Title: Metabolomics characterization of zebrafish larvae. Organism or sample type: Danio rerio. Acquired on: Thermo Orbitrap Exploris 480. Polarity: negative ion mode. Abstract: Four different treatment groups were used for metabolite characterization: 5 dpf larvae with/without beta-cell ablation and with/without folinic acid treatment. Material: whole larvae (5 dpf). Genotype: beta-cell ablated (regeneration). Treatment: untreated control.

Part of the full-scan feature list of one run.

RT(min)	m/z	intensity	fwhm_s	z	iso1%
7.25	213.017	5.4e4	3	-	-
7.25	214.055	5.3e4	5	-	-
7.25	149.009	5.2e4	3	-	-
7.26	363.020	3.9e5	3	-	-
7.26	412.078	3.8e5	4	-	-
7.26	625.119	3.4e5	4	-	-
7.26	347.025	3.4e5	4	-	-
7.26	344.015	3.2e5	3	-	-
7.26	271.926	2.8e5	5	-	-
7.26	347.013	2.7e5	3	-	-
7.26	310.036	2.5e5	4	-	-
7.26	567.141	2.1e5	3	-	-
7.26	517.013	2.1e5	3	-	-
7.26	342.000	1.9e5	3	-	-
7.26	120.070	1.8e5	5	-	-
7.26	404.976	1.7e5	3	-	-
7.26	182.013	1.5e5	4	-	-
7.26	412.112	1.5e5	5	-	-
7.26	263.071	1.5e5	5	-	-
7.26	334.121	1.5e5	3	-	-
7.26	392.052	1.4e5	3	-	-
7.26	254.004	1.2e5	3	-	-
7.26	412.040	1.1e5	5	-	-
7.26	231.968	1.1e5	5	-	-
7.26	178.945	8.1e4	3	-	-
7.26	411.075	7.8e4	3	-	-
7.26	628.056	7.6e4	3	-	-
7.26	308.038	7.5e4	3	-	-
7.26	360.141	7.4e4	3	-	-
7.26	159.030	6.3e4	10	-	-
7.26	253.971	5.2e4	3	-	-
7.26	116.983	5.0e4	5	-	-
7.27	507.061	3.2e5	3	-	-
7.27	174.005	2.8e5	4	-	-
7.27	259.076	2.8e5	5	-	-
7.27	168.991	2.1e5	4	-	-
7.27	451.220	1.9e5	4	-	-
7.27	327.984	1.6e5	4	-	-
7.27	156.997	1.6e5	8	-	-
7.27	233.963	1.3e5	3	-	-
7.27	380.023	9.9e4	4	-	-
7.27	530.247	9.7e4	3	-	-
7.27	295.094	8.5e4	3	-	-
7.27	328.986	6.9e4	3	-	-
7.27	262.057	6.2e4	3	-	-
7.27	421.587	6.2e4	4	-	-
7.27	213.125	4.9e4	4	-	-
7.28	613.140	5.6e5	4	1	27
7.28	134.049	5.1e5	2	-	-
7.28	339.983	5.0e5	4	-	-
7.28	491.105	3.6e5	3	-	-
7.28	297.086	2.8e5	5	-	-
7.28	285.945	2.5e5	3	-	-
7.28	341.083	1.4e5	3	-	-
7.28	341.988	1.3e5	3	-	-
7.30	413.043	5.1e5	8	-	-
7.30	325.068	3.6e5	3	-	-
7.30	323.029	2.6e5	4	-	-
7.30	479.085	2.5e5	3	-	-
7.30	358.084	2.4e5	3	-	-
7.30	440.080	1.7e5	3	-	-
7.30	442.986	1.6e5	3	-	-
7.30	357.993	1.5e5	4	-	-
7.30	168.982	1.4e5	4	-	-
7.30	244.130	1.2e5	7	-	-
7.30	340.977	1.1e5	3	-	-
7.30	360.000	9.4e4	3	-	-
7.31	432.030	5.5e5	3	-	-
7.31	491.055	4.9e5	3	-	-
7.31	140.987	4.5e5	5	-	-
7.31	367.955	4.0e5	3	-	-
7.31	186.992	3.3e5	4	-	-
7.31	377.166	3.0e5	6	-	-
7.31	267.962	3.0e5	3	-	-
7.31	490.095	2.9e5	3	-	-
7.31	316.091	2.9e5	3	-	-
7.31	320.092	2.5e5	3	-	-
7.31	347.040	2.5e5	3	-	-
7.31	481.014	2.3e5	3	-	-
7.31	508.104	2.2e5	3	-	-
7.31	254.959	2.1e5	3	-	-
7.31	115.040	1.7e5	57	-	-
7.31	268.974	1.7e5	4	-	-
7.31	425.046	1.6e5	3	-	-
7.31	271.982	1.4e5	3	-	-
7.31	373.173	1.4e5	4	-	-
7.31	268.983	1.4e5	3	-	-
7.31	178.973	1.3e5	3	-	-
7.31	336.057	1.1e5	5	-	-
7.31	114.933	1.1e5	3	-	-
7.32	332.006	3.6e5	5	-	-
7.32	238.964	3.2e5	3	-	-
7.32	154.975	3.1e5	5	-	-
7.32	130.062	2.7e5	4	-	-
7.32	381.639	1.5e5	4	-	-
7.32	272.089	1.4e5	3	-	-
7.32	83.025	1.3e5	4	-	-
7.32	209.030	1.3e5	3	-	-
7.32	459.036	1.0e5	3	-	-
7.33	326.989	5.1e5	3	-	-
7.33	193.035	4.7e5	4	-	-
7.33	509.066	3.6e5	4	-	-
7.33	118.041	3.5e5	7	-	-
7.33	267.953	2.9e5	2	-	-
7.33	285.069	2.7e5	3	-	-
7.33	147.043	2.6e5	3	-	-
7.33	475.143	2.3e5	4	-	-
7.33	324.094	2.1e5	4	-	-
7.33	365.050	1.9e5	3	-	-
7.33	248.030	1.6e5	3	-	-
7.33	415.072	1.5e5	3	-	-
7.34	143.035	5.4e5	7	-	-
7.34	167.066	4.9e5	7	-	-
7.34	120.981	4.7e5	5	-	-
7.34	581.089	4.6e5	3	-	-
7.34	133.046	4.0e5	3	-	-
7.34	211.026	3.6e5	6	-	-
7.34	215.033	3.2e5	4	-	-
7.34	289.995	3.1e5	3	-	-
7.34	184.073	3.1e5	9	-	-
7.34	336.131	3.0e5	5	-	-
7.34	730.077	2.9e5	3	-	-
7.34	529.134	2.8e5	3	-	-
7.34	382.140	2.6e5	5	-	-
7.34	105.038	2.6e5	5	-	-
7.34	176.926	2.5e5	9	-	-
7.34	523.998	2.5e5	8	-	-
7.34	284.041	2.4e5	7	-	-
7.34	390.092	2.1e5	5	-	-
7.34	332.123	2.1e5	3	-	-
7.34	221.053	2.0e5	5	-	-
7.34	216.051	2.0e5	4	-	-
7.34	149.055	1.9e5	9	-	-
7.34	149.046	1.9e5	9	-	-
7.34	285.058	1.8e5	7	-	-
7.35	231.082	5.1e5	7	-	-
7.35	709.124	2.9e5	5	-	-
7.35	102.020	2.1e5	48	-	-
7.36	807.101	2.4e5	3	-	-
7.37	74.024	3.6e5	7	-	-
7.37	112.052	2.8e5	25	-	-
7.37	179.051	2.0e5	7	-	-
7.37	85.030	1.8e5	7	-	-
7.37	226.177	1.4e5	9	-	-
7.39	75.535	5.4e5	5	-	-
7.39	402.099	3.8e5	3	-	-
7.39	397.102	3.8e5	5	-	-
7.39	105.038	3.4e5	5	-	-
7.39	123.048	2.9e5	8	-	-
7.39	131.035	2.8e5	8	-	-
7.39	286.129	2.5e5	5	-	-
7.39	289.985	2.2e5	5	-	-
7.39	281.114	1.9e5	5	-	-
7.39	718.697	1.7e5	5	-	-
7.39	360.142	1.7e5	5	-	-
7.39	422.094	1.5e5	5	-	-
7.39	227.078	1.4e5	5	-	-
7.40	137.041	4.0e5	5	-	-
7.40	97.959	3.8e5	5	-	-
7.40	196.923	3.0e5	4	-	-
7.40	142.975	2.8e5	9	-	-
7.41	197.102	4.2e5	5	-	-
7.41	367.086	4.1e5	4	-	-
7.41	198.983	3.9e5	10	-	-
7.41	294.041	3.6e5	3	-	-
7.41	294.928	3.0e5	4	-	-
7.41	257.142	2.9e5	5	-	-
7.41	668.703	2.9e5	3	-	-
7.41	120.032	2.8e5	9	-	-
7.41	241.012	2.6e5	3	-	-
7.41	324.117	2.3e5	7	-	-
7.41	93.021	2.3e5	9	-	-
7.41	275.088	1.8e5	3	-	-
7.41	280.597	1.7e5	4	-	-
7.41	216.919	1.7e5	3	-	-
7.41	338.066	1.4e5	3	-	-
7.41	163.025	1.1e5	18	-	-
7.42	414.034	5.0e5	4	-	-
7.42	669.206	4.7e5	4	-	-
7.42	579.027	4.2e5	2	-	-
7.42	314.905	4.2e5	5	-	-
7.42	432.043	4.0e5	3	-	-
7.42	216.928	3.6e5	7	-	-
7.42	621.721	3.5e5	3	-	-
7.42	186.965	3.4e5	5	-	-
7.42	258.038	3.3e5	3	-	-
7.42	412.869	3.2e5	4	-	-
7.42	287.129	3.1e5	3	-	-
7.42	492.007	3.1e5	3	-	-
7.42	351.091	2.9e5	3	-	-
7.42	209.030	2.8e5	5	-	-
7.42	387.010	2.5e5	3	-	-
7.42	333.062	2.5e5	3	-	-
7.42	274.104	2.2e5	4	-	-
7.42	232.902	2.1e5	7	-	-
7.42	321.087	2.1e5	3	-	-
7.42	348.105	1.9e5	3	-	-
7.42	333.109	1.9e5	3	-	-
7.42	330.880	1.6e5	5	-	-
7.42	562.164	1.4e5	3	-	-
7.42	367.955	1.3e5	3	-	-
7.43	233.078	4.2e5	4	-	-
7.43	858.054	1.4e5	3	-	-
7.43	362.050	1.2e5	3	-	-
7.44	787.126	5.1e5	4	-	-
7.44	540.054	4.7e5	4	1	19
7.44	413.043	3.6e5	3	-	-
7.44	342.522	3.5e5	3	-	-
7.44	344.006	3.1e5	5	-	-
7.44	254.123	2.1e5	3	-	-
7.44	205.989	1.9e5	3	-	-
7.44	314.893	1.6e5	3	-	-
7.44	184.002	1.6e5	3	-	-
7.44	319.973	1.4e5	5	-	-
7.44	157.087	1.4e5	6	-	-
7.44	276.937	1.2e5	5	-	-
7.44	272.110	1.2e5	3	-	-
7.44	723.912	1.2e5	3	-	-
7.44	300.455	9.7e4	6	-	-
7.44	198.918	9.6e4	3	-	-
7.44	313.995	8.6e4	4	-	-
7.45	196.895	5.4e5	8	-	-
7.45	227.104	5.3e5	5	-	-
7.45	217.083	4.9e5	4	-	-
7.45	689.149	4.8e5	4	-	-
7.45	603.965	4.3e5	3	-	-
7.45	96.966	3.9e5	3	-	-
7.45	88.040	3.8e5	6	-	-
7.45	520.004	3.6e5	7	-	-
7.45	442.017	3.4e5	4	-	-
7.45	318.143	3.2e5	5	-	-
7.45	361.452	3.0e5	3	-	-
7.45	625.935	2.7e5	3	-	-
7.45	260.089	2.6e5	3	-	-
7.45	243.099	2.5e5	4	-	-
7.45	254.959	2.5e5	5	-	-
7.45	559.086	2.3e5	4	-	-
7.45	313.463	2.1e5	4	-	-
7.45	338.989	2.0e5	3	-	-
7.45	302.452	1.6e5	6	-	-
7.45	454.976	1.6e5	4	-	-
7.45	319.044	1.5e5	3	-	-
7.45	238.981	1.3e5	5	-	-
7.45	457.035	1.3e5	5	-	-
7.45	382.114	1.2e5	7	-	-
7.45	527.970	7.9e4	5	-	-
7.45	129.019	7.1e4	24	-	-
7.45	201.040	7.1e4	4	-	-
7.45	236.948	7.0e4	3	-	-
7.46	264.039	3.7e5	5	-	-
7.46	219.023	3.6e5	5	-	-
7.46	293.486	3.4e5	5	-	-
7.46	334.880	3.4e5	7	-	-
7.46	587.979	2.7e5	3	-	-
7.46	185.028	2.5e5	19	-	-
7.46	165.040	2.1e5	7	-	-
7.46	320.453	2.1e5	3	-	-
7.46	202.120	1.9e5	7	-	-
7.46	301.475	1.9e5	6	-	-
7.46	178.973	1.8e5	8	-	-
7.46	262.032	1.6e5	3	-	-
7.46	240.107	1.6e5	3	-	-
7.46	445.098	1.5e5	5	-	-
7.46	314.881	1.4e5	5	-	-
7.46	252.992	1.3e5	4	-	-
7.46	642.092	1.2e5	91	-	-
7.46	280.949	1.2e5	3	-	-
7.46	75.009	1.2e5	44	-	-
7.46	260.000	1.1e5	5	-	-
7.46	270.985	1.1e5	6	-	-
7.46	191.067	1.1e5	4	-	-
7.46	178.960	6.7e4	4	-	-
7.46	90.995	6.5e4	4	-	-
7.46	205.035	6.4e4	15	-	-
7.46	543.944	5.9e4	5	-	-
7.48	96.976	1.2e5	6	-	-
7.48	144.049	1.1e5	6	-	-
7.48	117.046	9.0e4	18	-	-
7.48	166.995	5.6e4	7	-	-
7.48	197.895	5.1e4	5	-	-
7.49	143.071	6.1e4	8	-	-
7.50	635.188	4.2e5	4	-	-
7.50	318.591	3.4e5	3	-	-
7.50	445.053	2.7e5	5	-	-
7.50	312.083	2.4e5	3	-	-
7.50	316.589	2.4e5	3	-	-
7.50	346.054	1.7e5	4	-	-
7.50	175.946	1.7e5	7	-	-
7.50	623.166	1.6e5	3	-	-
7.50	252.925	1.4e5	5	-	-
7.50	735.170	1.1e5	3	-	-
7.50	333.029	1.0e5	3	-	-
7.50	176.949	9.6e4	5	-	-
7.50	310.003	9.4e4	5	-	-
7.50	70.800	8.9e4	3	-	-
7.50	634.185	8.5e4	5	-	-
7.50	283.105	8.0e4	5	-	-
7.50	174.954	7.7e4	3	-	-
7.50	281.249	6.0e4	5	-	-
7.50	332.135	5.9e4	5	-	-
7.50	233.155	5.8e4	45	-	-
7.51	311.080	4.3e5	4	-	-
7.51	212.085	4.2e5	3	-	-
7.51	111.009	3.7e5	8	-	-
7.51	201.026	2.7e5	12	-	-
7.51	184.010	2.5e5	13	-	-
7.51	91.044	2.1e5	3	-	-
7.51	121.033	2.1e5	9	-	-
7.51	269.089	1.6e5	5	-	-
7.51	300.951	1.4e5	3	-	-
7.51	312.579	1.4e5	4	-	-
7.51	191.008	1.3e5	22	-	-
7.51	492.983	1.2e5	3	-	-
7.51	373.102	1.1e5	3	-	-
7.51	251.962	1.0e5	5	-	-
7.51	306.462	1.0e5	3	-	-
7.51	134.018	1.0e5	5	-	-
7.51	283.264	9.6e4	17	-	-
7.51	885.827	9.2e4	2	-	-
7.51	171.030	8.4e4	14	-	-
7.51	257.114	8.2e4	5	-	-
7.51	349.054	7.7e4	4	-	-
7.51	119.017	7.7e4	17	-	-
7.51	885.904	7.6e4	4	-	-
7.51	223.046	7.6e4	7	-	-
7.51	450.162	7.0e4	4	-	-
7.51	478.004	6.7e4	5	-	-
7.51	158.939	6.2e4	9	-	-
7.51	199.988	6.1e4	4	-	-
7.51	248.024	6.0e4	3	-	-
7.51	272.089	5.4e4	3	-	-
7.51	195.033	5.3e4	19	-	-
7.51	133.011	5.2e4	5	-	-
7.51	334.026	5.1e4	4	-	-
7.51	651.209	5.0e4	4	-	-
7.52	240.977	2.4e5	5	-	-
7.52	885.979	1.9e5	3	-	-
7.52	159.078	1.8e5	5	-	-
7.52	273.465	1.5e5	4	-	-
7.52	246.489	1.4e5	5	-	-
7.52	886.058	1.3e5	5	-	-
7.52	337.083	8.5e4	5	-	-
7.52	184.028	5.8e4	3	-	-
7.52	196.073	5.4e4	19	-	-
7.52	188.035	5.3e4	6	-	-
7.53	166.088	3.6e5	5	-	-
7.53	271.070	1.9e5	6	-	-
7.53	189.052	1.7e5	4	-	-
7.53	265.068	1.5e5	4	-	-
7.53	886.135	1.4e5	5	-	-
7.53	278.977	1.4e5	4	-	-
7.53	349.103	1.1e5	4	-	-
7.53	288.052	8.3e4	3	-	-
7.53	191.011	7.4e4	5	-	-
7.53	261.109	7.3e4	3	-	-
7.53	166.095	7.2e4	5	-	-
7.53	135.042	7.0e4	10	-	-
7.53	171.103	6.9e4	15	-	-
7.53	206.103	6.9e4	5	-	-
7.53	165.085	6.8e4	4	-	-
7.53	347.121	6.5e4	3	-	-
7.53	257.474	6.0e4	5	-	-
7.53	281.972	5.6e4	3	-	-
7.53	265.995	5.5e4	5	-	-
7.53	359.109	4.8e4	4	-	-
7.54	886.213	1.4e5	3	-	-
7.54	258.075	1.0e5	5	-	-
7.54	250.021	1.0e5	5	-	-
7.54	212.065	6.3e4	5	-	-
7.54	291.168	5.3e4	3	-	-
7.54	91.004	5.1e4	10	-	-
7.54	146.082	4.8e4	4	-	-
7.55	365.135	1.1e5	6	-	-
7.55	321.060	8.6e4	14	-	-
7.55	261.132	8.4e4	3	-	-
7.55	457.085	6.2e4	4	-	-
7.57	220.119	1.6e5	5	-	-
7.57	203.104	9.9e4	5	-	-
7.57	355.088	9.4e4	5	-	-
7.57	307.981	8.4e4	7	-	-
7.58	88.988	5.3e5	15	-	-
7.58	481.977	4.4e5	7	1	9
7.58	74.025	2.5e5	2	-	-
7.58	494.000	1.7e5	5	-	-
7.59	85.004	5.2e5	3	-	-
7.59	287.125	2.6e5	5	1	17
7.59	341.076	2.0e5	5	-	-
7.59	256.902	6.6e4	12	-	-
7.59	122.970	5.4e4	9	-	-
7.59	149.072	5.0e4	4	-	-
7.60	126.965	4.5e5	19	-	-
7.60	111.009	3.9e5	3	-	-
7.60	196.037	3.1e5	26	-	-
7.60	402.011	1.5e5	7	-	-
7.60	513.315	1.1e5	4	-	-
7.60	217.989	1.1e5	5	-	-
7.60	486.220	9.9e4	3	-	-
7.60	95.025	9.1e4	75	-	-
7.60	195.114	8.0e4	4	-	-
7.60	271.473	7.6e4	5	-	-
